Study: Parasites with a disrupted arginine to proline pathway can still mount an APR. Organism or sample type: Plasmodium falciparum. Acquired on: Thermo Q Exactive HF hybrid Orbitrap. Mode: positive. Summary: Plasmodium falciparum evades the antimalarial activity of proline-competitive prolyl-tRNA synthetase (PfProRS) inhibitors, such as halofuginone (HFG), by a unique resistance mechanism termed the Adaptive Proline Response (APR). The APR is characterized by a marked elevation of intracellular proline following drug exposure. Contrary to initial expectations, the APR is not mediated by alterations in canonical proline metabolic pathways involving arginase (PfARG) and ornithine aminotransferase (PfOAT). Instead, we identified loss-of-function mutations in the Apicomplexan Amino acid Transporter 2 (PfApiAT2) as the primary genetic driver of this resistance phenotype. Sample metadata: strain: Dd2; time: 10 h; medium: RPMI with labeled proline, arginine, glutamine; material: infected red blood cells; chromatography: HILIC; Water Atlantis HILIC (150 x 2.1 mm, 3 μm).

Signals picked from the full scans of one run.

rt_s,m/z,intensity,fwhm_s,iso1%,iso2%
118,186.221,1.1e6,7,-,-
118,163.075,6.8e5,5,-,-
118,540.535,6.2e5,2,41,-
118,397.200,3.1e6,4,28,3
118,462.275,2.4e6,6,-,-
118,488.300,1.4e6,4,32,-
118,400.253,1.2e6,3,-,-
118,108.058,1.1e6,5,-,-
118,637.623,1.1e6,2,41,-
118,108.059,8.7e5,5,-,-
118,104.052,5.4e5,4,-,-
118,105.070,5.4e5,4,-,-
118,723.599,5.0e5,2,40,-
118,416.197,4.9e5,4,-,-
118,115.066,4.5e5,6,-,-
118,117.070,3.7e5,2,-,-
118,115.067,3.5e5,7,-,-
119,103.802,1.9e6,3,-,-
119,133.065,1.3e6,4,6,-
119,147.065,5.0e5,4,-,-
119,104.053,4.5e5,4,-,-
119,74.096,1.1e6,2,-,-
120,295.117,2.8e6,4,18,-
120,107.085,2.7e6,4,9,-
120,118.065,8.4e5,5,13,-
120,435.246,6.1e5,4,-,-
120,117.070,5.0e5,2,-,-
120,279.122,3.8e5,3,-,-
120,91.054,2.3e6,3,-,-
120,282.141,1.9e6,5,-,-
120,415.227,1.5e6,4,28,-
120,432.255,9.2e5,3,26,-
120,239.127,4.6e5,7,-,-
120,415.185,3.6e5,5,-,-
120,226.180,2.8e6,4,15,-
120,103.801,2.0e6,5,-,-
120,244.190,1.2e6,5,16,-
120,415.232,5.5e5,4,32,-
120,460.288,3.9e5,5,-,-
121,453.166,4.2e5,5,28,-
121,208.169,5.2e5,4,-,-
121,387.192,3.2e6,3,21,-
121,228.195,2.0e6,4,-,-
121,247.226,7.7e5,3,16,-
122,74.096,1.5e6,2,-,-
122,565.565,5.2e5,3,-,-
122,209.153,4.9e5,4,19,-
122,123.081,9.9e5,2,-,-
122,492.258,5.6e5,3,30,-
122,420.346,5.0e5,2,23,-
122,460.253,4.8e5,2,-,-
122,194.154,3.9e5,209,-,-
123,196.169,3.1e6,6,15,-
123,192.138,2.1e6,3,16,-
123,284.294,1.2e6,3,21,-
123,107.085,1.2e6,1,-,-
123,443.206,7.3e5,3,28,-
123,266.000,6.8e5,3,-,-
123,74.096,1.5e6,5,-,-
123,282.029,4.8e5,3,-,-
123,390.312,4.2e5,3,24,32
123,102.128,2.6e6,6,-,-
123,237.992,1.5e6,3,-,-
123,354.336,1.3e6,3,26,-
123,223.976,9.9e5,4,-,-
123,338.092,9.2e5,4,-,-
123,501.988,8.8e5,2,-,-
123,256.117,8.4e5,3,12,-
123,283.050,8.0e5,4,-,-
123,451.172,4.8e5,3,26,-
124,352.320,3.0e6,3,24,-
124,249.206,1.3e6,2,13,-
124,474.248,1.3e6,2,32,-
124,228.232,7.7e5,3,17,-
124,280.263,5.9e5,3,23,-
124,350.326,5.6e5,4,-,-
124,537.535,5.6e5,3,39,-
124,113.060,3.4e5,7,-,-
124,171.138,1.1e6,3,11,-
124,277.200,1.1e6,3,16,-
124,717.612,9.3e5,3,51,11
124,224.091,6.1e5,2,-,-
124,256.263,6.0e5,3,22,-
124,319.283,5.1e5,3,24,-
125,462.211,3.2e6,3,26,4
125,445.185,3.0e6,4,25,5
125,294.227,9.9e5,3,16,-
125,336.310,9.1e5,3,18,-
125,307.247,4.4e5,2,-,-
125,464.430,4.1e5,2,-,-
125,170.117,3.8e5,4,-,-
125,467.167,3.8e5,2,-,-
125,75.737,4.7e5,2,-,-
125,322.294,4.6e5,3,-,-
125,305.268,4.5e5,2,-,-
126,308.279,1.6e6,2,19,-
126,291.252,1.5e6,2,17,-
126,183.113,8.7e5,2,-,-
126,225.148,8.1e5,5,-,-
126,233.174,7.3e5,2,-,-
